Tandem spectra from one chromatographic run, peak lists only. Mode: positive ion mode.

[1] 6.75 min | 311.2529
m/z (Th): 91.0523 118.0603 121.0981 135.1058 180.9846 215.0258 217.1952 237.2091 247.2445 248.1817 284.0762 290.2247 293.2418 294.2480 308.3618 309.1330 309.2262 311.2556
Relative intensity: 12.5 13.6 12.5 11.9 19.3 10.8 9.7 15.3 8.5 11.9 22.7 17.6 17.0 13.6 7.4 13.1 18.2 100.0

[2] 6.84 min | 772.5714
m/z (Th): 99.0617 111.0823 127.1144 157.1227 158.1302 173.1048 175.0965 175.1319 176.1363 215.1630 233.1758 245.0639 259.1685 283.1910 319.2057 354.7412 371.2219 410.2724 510.8060 587.3404 675.4686 735.5248 751.9460 754.4765 755.5297 769.4229 769.4648 772.5734
Relative intensity: 12.5 10.6 11.0 19.0 10.3 11.4 14.6 12.8 9.9 16.1 16.1 13.9 14.3 11.4 9.9 10.6 11.7 9.9 13.5 9.9 10.3 10.6 15.0 10.6 12.5 12.1 10.3 100.0

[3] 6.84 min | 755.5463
m/z (Th): 99.0805 101.0657 115.0761 135.1036 139.1143 157.1224 159.1358 175.1320 215.1642 216.1635 233.1713 273.2022 279.1938 289.2148 291.2156 309.2264 349.2678 383.1923 415.2773 469.2658 483.3473 492.3025 525.3423 711.4161 735.3663 753.4634 753.5250 755.5536
Relative intensity: 71.3 15.9 18.5 17.4 20.5 100.0 17.9 23.6 55.4 27.7 25.6 35.9 16.9 14.9 17.9 14.9 16.9 19.0 17.9 15.4 20.0 15.4 14.9 18.5 17.9 19.0 23.1 27.2

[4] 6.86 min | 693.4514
m/z (Th): 157.9836 184.0758 200.1513 204.9981 262.2362 295.8089 303.1356 311.2559 337.1012 339.2582 347.2424 377.2668 378.2693 399.2668 400.2543 405.2460 426.3441 451.3603 452.3424 477.2462 487.2345 523.1085 538.3027 552.3141 595.3847 690.8569 691.3840 693.4566
Relative intensity: 9.9 9.3 9.6 10.2 8.1 8.4 9.3 8.7 9.9 15.8 10.6 9.3 11.2 9.0 16.8 8.4 8.4 8.4 10.2 8.4 12.1 8.7 9.9 11.2 8.4 11.2 8.4 100.0

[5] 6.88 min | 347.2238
m/z (Th): 85.1062 151.0943 165.0803 173.0508 173.0997 173.1311 174.0858 191.0279 191.0563 196.0312 203.1125 205.0808 229.0727 231.0917 232.1290 235.1711 249.1021 260.1602 265.1369 289.1289 305.1325 307.1439 308.1176 318.2247 319.2273 319.7007 345.2006 347.2264
Relative intensity: 10.5 12.2 10.5 11.9 14.3 9.9 11.6 8.2 8.8 7.8 32.0 11.9 9.9 10.2 33.7 8.8 27.5 10.2 8.2 25.2 10.2 20.8 8.5 15.0 9.5 11.6 8.8 100.0

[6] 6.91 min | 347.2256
m/z (Th): 113.0619 123.1051 137.1319 151.0974 171.0645 174.0992 203.1039 223.0810 231.0887 232.1390 235.1679 245.1044 248.0344 249.0983 249.2906 290.1808 303.1977 305.1671 307.1428 307.1917 314.2757 331.2181 331.2544 333.2972 339.2947 345.2374 347.2257
Relative intensity: 15.5 13.4 13.4 17.6 14.8 29.6 29.6 14.1 20.4 18.3 14.8 19.7 16.9 16.9 7.7 23.2 24.6 18.3 38.7 12.7 10.6 12.0 14.1 19.0 19.0 8.5 100.0

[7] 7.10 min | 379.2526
m/z (Th): 98.9824 115.1081 173.0497 174.0887 177.0016 178.1215 193.0644 202.1027 203.1118 205.1148 208.1722 240.0240 250.0930 275.2050 284.0831 289.1267 299.1541 307.1428 308.1557 309.1389 332.2010 345.3002 357.0705 376.7467 377.2508 377.3188 377.7400 379.2558
Relative intensity: 10.2 15.6 13.4 17.2 14.5 13.4 11.3 11.8 19.4 16.1 12.4 9.7 19.9 13.4 10.2 10.2 16.7 20.4 12.4 14.0 13.4 17.2 20.4 21.0 50.5 16.7 11.3 100.0

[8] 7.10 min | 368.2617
m/z (Th): 81.0334 101.0979 109.0494 115.1105 116.1167 117.0779 117.0938 118.0881 135.0990 167.1875 173.1503 174.1544 175.0122 175.1376 175.1571 177.1474 185.1341 191.1626 211.1480 232.1147 233.1687 247.1695 275.1389 289.2385 291.1586 291.2198 304.9270 364.1916
Relative intensity: 42.4 40.9 34.8 80.3 51.5 45.5 69.7 56.1 40.9 50.0 100.0 36.4 36.4 54.5 47.0 40.9 40.9 37.9 42.4 40.9 39.4 51.5 33.3 34.8 40.9 36.4 39.4 66.7

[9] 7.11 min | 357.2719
m/z (Th): 75.0462 93.0607 97.0662 101.0940 115.1117 117.0910 117.1255 118.0918 135.1006 163.1517 173.0920 173.1468 175.1340 176.1339 178.1484 191.1300 231.0666 233.1402 233.1741 233.2574 234.1830 284.1542 291.2110 299.1926 309.2270 313.1194 317.1814 355.2843
Relative intensity: 19.1 14.2 20.4 20.4 34.6 59.9 16.1 25.9 23.5 18.5 16.7 16.7 100.0 22.8 17.9 19.8 17.3 15.4 19.1 16.1 15.4 13.6 32.1 14.8 16.7 15.4 13.6 17.9

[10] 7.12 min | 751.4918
m/z (Th): 125.0842 125.0997 164.1504 227.1690 279.1543 370.3099 380.2709 384.3048 386.1419 387.1953 404.2608 407.3298 421.2120 425.2721 427.3445 428.9350 439.2006 466.3592 471.3397 482.3198 483.1906 505.3351 528.6898 543.3931 597.3160 746.1536 749.4924 751.4993
Relative intensity: 4.7 6.3 7.9 4.5 5.7 5.3 4.3 4.9 4.3 4.3 4.2 4.7 4.3 4.5 4.3 7.3 5.1 5.7 5.5 4.3 5.7 4.7 4.7 5.3 4.5 4.3 5.9 100.0

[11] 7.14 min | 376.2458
m/z (Th): 117.0888 170.9892 173.0264 173.1312 173.1574 189.0432 191.0524 203.0583 203.1091 204.1181 232.0909 232.1364 235.1988 249.1018 261.1463 289.1384 297.2529 307.1470 329.1596 347.0868 347.1746 351.8483 358.2424 374.3138 376.2501
Relative intensity: 12.2 9.4 12.2 11.4 13.5 13.9 11.0 15.9 18.0 12.2 8.6 24.9 9.0 12.7 11.0 17.1 9.4 34.3 11.0 11.0 22.9 10.2 10.2 9.4 100.0

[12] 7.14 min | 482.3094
m/z (Th): 107.0664 107.0870 117.0944 133.0850 162.9711 166.0926 177.1078 181.0056 182.9929 184.0737 219.1223 221.1395 239.2352 276.1180 289.1500 295.2237 341.1906 353.2729 361.2112 373.2156 421.2772 423.3152 434.0935 435.2103 465.2888 471.8264 473.3174 482.3124
Relative intensity: 8.5 12.9 21.4 31.2 10.7 10.7 10.4 12.9 13.2 14.5 9.8 17.3 12.0 10.1 11.7 11.7 13.2 11.4 9.1 12.0 10.4 10.4 9.5 9.1 9.5 9.8 10.1 100.0

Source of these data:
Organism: Homo sapiens
Mass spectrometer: maXis
Time: Week 4
Material: skin swab, armpit
Method: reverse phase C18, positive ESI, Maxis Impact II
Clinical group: healthy
Dataset: Lululemon clothes study
